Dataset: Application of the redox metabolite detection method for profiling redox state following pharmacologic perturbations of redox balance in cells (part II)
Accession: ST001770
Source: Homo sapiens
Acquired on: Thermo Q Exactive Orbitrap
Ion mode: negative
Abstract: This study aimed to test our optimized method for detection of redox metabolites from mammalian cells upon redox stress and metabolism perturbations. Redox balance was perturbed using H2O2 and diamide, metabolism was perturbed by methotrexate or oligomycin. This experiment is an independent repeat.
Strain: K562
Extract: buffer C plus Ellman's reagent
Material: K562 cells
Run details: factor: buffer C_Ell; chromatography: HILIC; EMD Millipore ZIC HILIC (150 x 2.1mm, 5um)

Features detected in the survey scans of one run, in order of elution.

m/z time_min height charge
86.000 0.16 8.6e4 -
139.938 0.18 6.1e4 -
115.077 0.23 4.3e5 -
137.941 0.23 4.0e5 -
143.108 0.31 8.3e5 -
128.035 0.31 5.5e5 -
121.030 0.33 3.2e5 -
91.022 0.41 8.3e5 -
128.035 0.48 5.9e5 -
143.108 0.51 8.1e5 -
91.022 0.53 8.1e5 -
135.971 0.66 3.5e5 -
123.902 0.66 9.5e4 -
91.022 0.71 7.5e5 -
135.945 0.78 8.1e5 1
134.895 0.86 1.8e5 -
115.076 0.91 4.8e5 -
128.035 0.96 5.0e5 -
100.986 0.96 4.0e5 -
115.076 0.98 4.7e5 -
135.945 1.01 9.5e5 -
91.022 1.01 8.5e5 1
134.895 1.01 4.8e5 -
195.906 1.01 1.2e5 -
130.931 1.01 5.9e4 -
117.929 1.04 8.0e5 1
194.906 1.04 7.5e5 -
128.035 1.04 5.7e5 -
146.966 1.04 4.8e5 -
114.934 1.04 3.4e5 -
216.854 1.04 3.2e5 -
118.927 1.04 2.3e5 -
86.000 1.04 2.2e5 -
133.945 1.04 1.9e5 -
201.906 1.04 1.8e5 -
256.846 1.04 1.7e5 -
161.914 1.04 1.6e5 -
136.892 1.04 1.6e5 -
316.891 1.04 1.4e5 -
165.935 1.04 1.2e5 -
99.926 1.04 7.2e4 -
83.025 1.04 6.3e4 -
272.883 1.04 6.1e4 -
244.875 1.06 2.0e5 -
138.911 1.08 3.4e5 -
178.903 1.08 2.6e5 -
156.921 1.08 1.1e5 -
284.868 1.08 1.0e5 -
260.849 1.08 7.5e4 -
81.046 1.11 7.0e5 -
290.945 1.17 7.2e4 -
194.877 1.19 6.3e4 -
91.022 1.26 8.6e5 -
115.076 1.41 4.7e5 -
100.986 1.51 3.6e5 -
96.970 1.51 1.2e5 -
182.964 1.51 1.0e5 -
463.265 1.59 1.3e5 2
693.476 1.59 6.6e4 -
410.222 1.59 6.6e4 -
465.305 1.61 3.6e5 -
647.250 1.61 8.2e4 -
885.555 1.62 9.2e5 1
883.540 1.62 8.6e5 1
819.522 1.62 8.1e5 -
834.532 1.62 7.9e5 -
835.538 1.62 7.4e5 1
287.143 1.62 5.9e5 2
745.507 1.62 5.5e5 -
945.361 1.62 4.9e5 1
887.569 1.62 4.6e5 1
786.535 1.62 4.0e5 1
719.491 1.62 3.4e5 -
771.523 1.62 3.0e5 -
911.570 1.62 2.9e5 -
821.537 1.62 2.7e5 -
909.554 1.62 2.6e5 -
89.024 1.62 2.5e5 -
761.522 1.62 2.3e5 -
797.538 1.62 1.5e5 -
489.278 1.62 1.4e5 -
416.762 1.62 1.3e5 -
619.219 1.62 1.1e5 -
417.769 1.62 9.9e4 2
449.751 1.62 9.3e4 2
380.255 1.62 8.7e4 -
393.375 1.62 8.3e4 -
449.250 1.62 8.0e4 -
801.565 1.62 8.0e4 -
453.290 1.62 7.9e4 -
393.769 1.62 7.4e4 2
122.025 1.62 6.9e4 -
392.762 1.62 6.9e4 2
258.122 1.62 6.8e4 -
184.961 1.62 6.7e4 -
272.119 1.64 2.6e5 -
409.264 1.64 1.2e5 -
617.360 1.64 1.1e5 1
661.386 1.64 6.8e4 -
473.283 1.64 6.2e4 -
381.232 1.66 8.4e5 1
746.515 1.66 8.2e5 -
861.556 1.66 8.0e5 1
485.280 1.66 5.7e5 1
894.591 1.66 5.1e5 1
762.514 1.66 5.1e5 1
321.211 1.66 5.0e5 1
720.500 1.66 4.3e5 1
280.135 1.66 3.5e5 2
772.531 1.66 2.7e5 -
573.333 1.66 2.7e5 1
469.285 1.66 2.5e5 -
365.237 1.66 2.2e5 1
223.028 1.66 2.2e5 -
889.585 1.66 2.0e5 -
367.359 1.66 2.0e5 1
465.290 1.66 1.9e5 -
697.295 1.66 1.7e5 -
684.266 1.66 1.5e5 -
698.517 1.66 1.5e5 -
339.327 1.66 1.4e5 -
466.308 1.66 1.2e5 -
363.327 1.66 1.2e5 -
391.359 1.66 1.2e5 -
467.305 1.66 1.0e5 -
239.149 1.66 8.3e4 -
462.257 1.66 7.9e4 -
364.359 1.66 7.6e4 -
429.374 1.66 6.6e4 -
461.365 1.66 6.0e4 -
425.258 1.68 5.4e5 1
529.305 1.68 3.3e5 1
274.125 1.68 2.2e5 2
508.474 1.68 1.0e5 -
690.482 1.68 9.3e4 -
335.296 1.68 9.0e4 -
868.576 1.69 1.1e6 1
536.505 1.69 1.0e6 1
722.517 1.69 8.8e5 1
844.577 1.69 8.7e5 1
534.489 1.69 8.4e5 1
866.561 1.69 8.0e5 1
842.561 1.69 7.3e5 1
714.512 1.69 6.2e5 1
760.520 1.69 5.8e5 -
365.343 1.69 5.7e5 1
778.566 1.69 5.6e5 -
870.591 1.69 5.4e5 1
806.560 1.69 4.7e5 -
327.233 1.69 4.6e5 -
833.522 1.69 4.6e5 -
239.060 1.69 4.5e5 -
849.610 1.69 4.3e5 -
388.253 1.69 4.2e5 -
892.577 1.69 4.0e5 -
410.001 1.69 4.0e5 -
645.453 1.69 3.7e5 -
840.546 1.69 3.7e5 -
788.550 1.69 3.4e5 -
776.556 1.69 3.3e5 -
789.555 1.69 3.2e5 -
688.496 1.69 3.1e5 -
91.176 1.69 2.9e5 -
87.045 1.69 2.6e5 -
329.249 1.69 2.3e5 -
337.312 1.69 2.2e5 1
645.605 1.69 2.1e5 -
390.269 1.69 1.8e5 -
321.175 1.69 1.7e5 -
646.617 1.69 1.6e5 -
672.472 1.69 1.5e5 -
323.081 1.69 1.5e5 -
313.165 1.69 1.5e5 -
698.562 1.69 1.4e5 1
434.238 1.69 1.3e5 -
686.482 1.69 1.3e5 -
349.206 1.69 1.2e5 -
377.237 1.69 1.0e5 -
395.987 1.69 9.3e4 -
696.547 1.69 9.2e4 -
305.249 1.69 8.6e4 -
240.059 1.69 7.8e4 -
618.585 1.69 7.7e4 -
426.969 1.69 7.5e4 -
410.239 1.69 7.4e4 -
272.621 1.69 7.3e4 -
699.500 1.71 4.9e5 -
259.111 1.71 4.4e5 2
311.296 1.71 2.1e5 -
307.264 1.71 1.6e5 -
343.171 1.71 1.6e5 -
716.527 1.73 7.9e5 -
269.249 1.73 7.2e5 1
279.233 1.73 6.7e5 -
271.228 1.73 6.4e5 -
299.259 1.73 6.1e5 1
91.178 1.73 4.2e5 -
700.504 1.73 3.8e5 -
438.991 1.73 2.9e5 -
644.601 1.73 2.7e5 -
